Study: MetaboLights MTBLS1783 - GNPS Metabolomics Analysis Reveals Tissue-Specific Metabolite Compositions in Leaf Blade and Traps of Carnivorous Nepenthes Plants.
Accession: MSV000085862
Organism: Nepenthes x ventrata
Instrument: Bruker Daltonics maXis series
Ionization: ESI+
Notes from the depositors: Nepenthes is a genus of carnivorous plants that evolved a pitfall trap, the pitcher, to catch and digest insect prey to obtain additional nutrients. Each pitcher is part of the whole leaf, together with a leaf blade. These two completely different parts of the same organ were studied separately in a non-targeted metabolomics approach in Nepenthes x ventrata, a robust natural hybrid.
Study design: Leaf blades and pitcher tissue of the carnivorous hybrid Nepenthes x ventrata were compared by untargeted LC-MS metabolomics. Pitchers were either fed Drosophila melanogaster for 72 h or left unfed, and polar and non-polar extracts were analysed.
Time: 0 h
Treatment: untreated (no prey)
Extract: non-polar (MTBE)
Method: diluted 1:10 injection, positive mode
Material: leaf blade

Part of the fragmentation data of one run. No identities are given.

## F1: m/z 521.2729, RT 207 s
521.2720 999
359.2262 264
185.0414 133
359.0900 116
317.0843 89
257.0916 82
347.0091 73
232.9756 69
360.2187 67
361.1058 62
318.0789 60
519.2542 58
80.9519 55
133.0867 55
512.6838 53
460.8219 51
468.1257 47
477.0707 47

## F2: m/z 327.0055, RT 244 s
98.9839 999
86.0962 322
91.0533 169
174.9943 100
64.9772 97
116.9920 76
120.9861 76
147.1181 76
77.0044 72
92.0579 72
228.0967 72
85.0840 62
175.9928 62
107.9696 60
83.0900 55
90.9818 42
184.0304 42
250.9975 40

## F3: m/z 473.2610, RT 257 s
59.0609 999
89.0578 135
64.9768 66
226.9545 59
360.8901 46
369.0520 35

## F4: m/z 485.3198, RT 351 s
485.3224 999
483.3074 381
187.0359 287
321.2755 217
319.2595 181
320.2644 114
133.0114 98
90.9768 82
390.8918 80
59.0627 78
205.0506 78
322.2808 72
387.8441 70
186.9131 64
357.8977 64
199.1435 62
216.9172 62
483.0368 58

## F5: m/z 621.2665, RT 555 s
621.2730 999
561.2496 773
447.2148 321
593.2842 288
562.2479 218
533.2582 170
474.2018 167
446.2107 162
475.2155 162
442.1814 154
467.0547 128
560.1545 128
476.2155 116
157.0841 108
534.2544 100
561.3060 98
590.2600 98
162.0571 95

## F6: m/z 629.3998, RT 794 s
629.4067 999
177.0506 88
133.9887 74
524.5043 70
295.1326 63
289.9032 61
196.8676 56
387.0068 56

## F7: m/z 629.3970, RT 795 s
629.4019 999
73.0659 147
165.0552 137
357.1470 116
99.0444 105
158.9637 103
231.0727 95
494.8314 87
274.8304 82
90.9784 79
343.2177 74
385.3449 71
111.1155 68
415.2418 68
582.9725 68
320.9560 55

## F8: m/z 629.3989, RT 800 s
629.4026 999
45.0323 77
145.1016 63
57.0707 60
103.0383 59
139.1105 51
233.0723 50
582.5753 50
81.0664 46
627.4415 46
287.1977 45
372.8444 42
611.4648 42
466.1382 40
517.3790 40
67.0536 38
59.0618 36
309.1968 36

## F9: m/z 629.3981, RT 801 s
629.4041 999
125.0939 111
269.1515 88
403.2177 88
179.1063 80
455.2773 66
424.2448 64
282.8900 60
288.9216 55
595.3372 55
223.0633 53
216.9519 49
272.2070 49
417.8885 47
259.1271 45
359.2131 45

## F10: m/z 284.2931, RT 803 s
284.2916 999
102.0901 154
57.0732 144
72.0878 137
89.0627 137
62.9996 116
113.0809 116
165.1629 111
81.0314 101
125.0965 99
80.9503 89
93.0691 87
69.0688 84
161.0959 82
95.0887 79
112.1189 79
154.9657 79
107.0498 77

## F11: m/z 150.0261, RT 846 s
121.0394 999
65.0392 956
93.0333 307
150.0276 153
66.0423 142
111.0438 93
122.0382 55
66.0223 49
75.0235 49
55.0215 40
94.0377 38
104.0138 37
57.0686 29
74.0136 27
65.0141 27
55.0542 24
45.0375 22
121.0640 22

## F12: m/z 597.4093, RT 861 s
597.4180 999
59.0487 155
179.1460 133
95.0842 120
504.8323 110
158.9604 93
90.9818 88
143.0738 88
211.1336 85
363.1687 80
326.8991 78
470.3410 78
591.3602 78
82.9446 73
527.2711 70
123.0797 68
484.3765 68
226.9534 53
